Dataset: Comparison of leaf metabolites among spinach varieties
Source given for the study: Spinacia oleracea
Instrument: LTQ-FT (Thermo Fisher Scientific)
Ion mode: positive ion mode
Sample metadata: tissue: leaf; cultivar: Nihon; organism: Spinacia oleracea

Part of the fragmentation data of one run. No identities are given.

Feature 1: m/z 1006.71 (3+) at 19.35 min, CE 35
strong (>30%): 916.75 927.61 946.31 975.47 979.70 1143.97
medium (5-30%): 807.20 855.09 952.67 982.20 989.97 1214.05 1218.76 1234.54 1298.13 1370.51 1379.41 1422.16

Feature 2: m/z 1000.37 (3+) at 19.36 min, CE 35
strong (>30%): 921.28 963.90 969.98 975.66 979.84 983.11 985.55 1316.90
medium (5-30%): 915.29 936.80 940.26 944.78 945.81 953.06 967.56 977.14 1352.48 1418.83

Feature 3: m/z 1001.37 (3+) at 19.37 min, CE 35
strong (>30%): 921.34 940.92 964.53 970.36 976.23 980.37 983.56 985.99 1317.45
medium (5-30%): 902.46 952.14 953.36 966.66 971.56 977.71 1309.15 1318.18 1410.89

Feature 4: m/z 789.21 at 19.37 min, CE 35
strong (>30%): 333.10
medium (5-30%): 318.17 375.17 465.21 476.91 495.06 627.03 656.98 684.63 768.39 772.19 777.06
weak (<5%): 485.89 493.70 613.50 705.78 739.53 769.16

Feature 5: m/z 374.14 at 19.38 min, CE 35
strong (>30%): 195.19 356.37
medium (5-30%): 164.16 177.10 227.51 268.25 331.49 339.17 344.17 349.64 357.19 365.49 366.33
weak (<5%): 109.14 264.02 306.30 337.87 346.20

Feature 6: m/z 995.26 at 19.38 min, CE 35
strong (>30%): 883.31 896.75 915.52 923.07 925.20 925.88 936.51 939.83 941.12 951.42 961.04 963.50 964.49 966.27 970.22 975.16 980.18
medium (5-30%): 881.47

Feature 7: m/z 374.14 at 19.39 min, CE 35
strong (>30%): 195.06 356.39
medium (5-30%): 164.22 177.22 178.19 339.01 344.03 355.10

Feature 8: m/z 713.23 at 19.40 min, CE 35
strong (>30%): 323.14 352.46 402.11 432.29 465.03 582.52 648.76 677.47 695.36 704.91
medium (5-30%): 324.11 403.21 483.31 574.13 598.45 616.24 681.18 696.18

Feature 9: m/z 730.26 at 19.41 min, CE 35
strong (>30%): 240.18 325.31 403.32 487.52 519.25 538.18 551.91 582.22 596.34 634.38 638.14 665.41 686.19 712.46 718.43
medium (5-30%): 517.89 603.39 618.23

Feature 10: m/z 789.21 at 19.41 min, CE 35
strong (>30%): 333.20 464.65
medium (5-30%): 317.11 318.32 375.14 477.00 495.13 537.31 627.01 656.89 752.60 754.43 770.72 771.38
weak (<5%): 289.21 542.84

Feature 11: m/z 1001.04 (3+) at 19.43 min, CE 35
strong (>30%): 970.21 975.90 979.79 983.28 985.61 1316.69
medium (5-30%): 895.74 909.68 915.23 921.10 934.73 946.52 953.07 960.63 962.73 963.98 966.92 1308.49

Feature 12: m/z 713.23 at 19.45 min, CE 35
strong (>30%): 571.62 658.24
medium (5-30%): 243.10 262.94 336.84 355.34 357.04 359.33 453.58 465.13 481.32 483.46 534.94 580.52 614.18 667.44 695.22 703.70
